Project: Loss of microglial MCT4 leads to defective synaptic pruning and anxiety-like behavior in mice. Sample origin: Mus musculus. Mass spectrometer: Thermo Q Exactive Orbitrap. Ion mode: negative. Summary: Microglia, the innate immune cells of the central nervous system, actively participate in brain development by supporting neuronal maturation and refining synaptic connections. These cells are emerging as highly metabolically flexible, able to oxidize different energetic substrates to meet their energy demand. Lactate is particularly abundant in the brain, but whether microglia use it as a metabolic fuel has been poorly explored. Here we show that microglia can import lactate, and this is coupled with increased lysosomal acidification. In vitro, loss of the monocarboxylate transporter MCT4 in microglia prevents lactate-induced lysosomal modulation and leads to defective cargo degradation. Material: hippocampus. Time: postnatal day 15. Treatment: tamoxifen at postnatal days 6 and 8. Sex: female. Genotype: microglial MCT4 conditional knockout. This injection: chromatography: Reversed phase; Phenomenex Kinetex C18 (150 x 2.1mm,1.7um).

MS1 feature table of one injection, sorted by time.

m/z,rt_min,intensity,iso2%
204.088,2.22,6.0e3,-
140.009,2.22,5.9e3,-
111.055,2.22,4.0e3,-
266.116,2.22,3.9e3,-
297.243,2.23,2.2e4,-
367.224,2.23,9.6e3,-
279.233,2.23,4.3e3,-
393.287,2.23,3.9e3,-
883.533,2.24,7.1e4,14
857.518,2.24,2.0e4,-
149.009,2.24,1.4e4,-
223.170,2.24,1.0e4,-
212.093,2.24,9.1e3,-
138.066,2.25,2.0e4,-
177.077,2.25,1.4e4,-
396.347,2.25,1.1e4,-
108.038,2.25,6.8e3,-
159.030,2.27,6.6e4,-
142.015,2.27,3.5e4,-
182.046,2.27,2.6e4,-
172.025,2.27,2.1e4,-
133.998,2.27,2.1e4,-
121.014,2.27,2.1e4,-
171.030,2.27,2.1e4,-
157.014,2.27,2.0e4,-
200.057,2.27,1.7e4,-
79.016,2.27,1.5e4,-
160.025,2.27,1.5e4,-
132.030,2.27,1.4e4,-
184.025,2.27,1.3e4,-
177.041,2.27,1.3e4,-
197.057,2.27,1.2e4,-
162.041,2.27,1.2e4,-
213.052,2.27,1.2e4,-
183.041,2.27,1.2e4,-
140.024,2.27,1.1e4,-
129.032,2.27,1.1e4,-
169.014,2.27,1.0e4,-
128.024,2.27,9.8e3,-
195.042,2.27,9.5e3,-
202.036,2.27,9.2e3,-
190.036,2.27,8.8e3,-
194.046,2.27,8.6e3,-
99.990,2.27,8.3e3,-
214.073,2.27,7.8e3,-
214.036,2.27,6.2e3,-
176.057,2.27,6.1e3,-
187.025,2.27,5.8e3,-
135.055,2.27,5.4e3,-
137.022,2.27,5.1e3,-
191.057,2.27,4.9e3,-
91.029,2.27,8.7e4,11
116.024,2.27,8.6e4,-
134.035,2.27,8.6e4,-
157.051,2.27,7.5e4,-
109.039,2.27,7.4e4,-
118.040,2.27,7.2e4,8
117.019,2.27,7.0e4,-
124.050,2.27,5.9e4,-
65.013,2.27,5.7e4,-
104.024,2.27,5.6e4,-
133.014,2.27,5.3e4,-
69.008,2.27,4.9e4,-
132.019,2.27,4.8e4,-
161.046,2.27,4.6e4,-
107.024,2.27,4.6e4,-
97.003,2.27,4.5e4,-
94.003,2.27,4.4e4,-
159.066,2.27,4.4e4,-
66.008,2.27,4.0e4,-
102.008,2.27,3.7e4,-
95.024,2.27,3.7e4,-
136.050,2.27,3.6e4,-
172.062,2.27,3.2e4,-
123.030,2.27,3.2e4,-
107.011,2.27,3.2e4,-
89.013,2.27,3.2e4,-
186.078,2.27,3.1e4,-
119.024,2.27,3.1e4,-
158.046,2.27,3.0e4,-
163.061,2.27,3.0e4,-
82.039,2.27,3.0e4,-
148.050,2.27,2.9e4,-
156.030,2.27,2.9e4,-
110.034,2.27,2.9e4,-
174.041,2.27,2.9e4,-
163.025,2.27,2.8e4,-
149.046,2.27,2.8e4,-
105.044,2.27,2.7e4,-
68.013,2.27,2.6e4,-
138.030,2.27,2.6e4,-
119.035,2.27,2.5e4,-
109.003,2.27,2.5e4,-
186.041,2.27,2.5e4,-
82.028,2.27,2.4e4,-
123.019,2.27,2.4e4,-
130.027,2.27,2.4e4,-
121.998,2.27,2.3e4,-
184.062,2.27,2.3e4,-
98.023,2.27,2.2e4,-
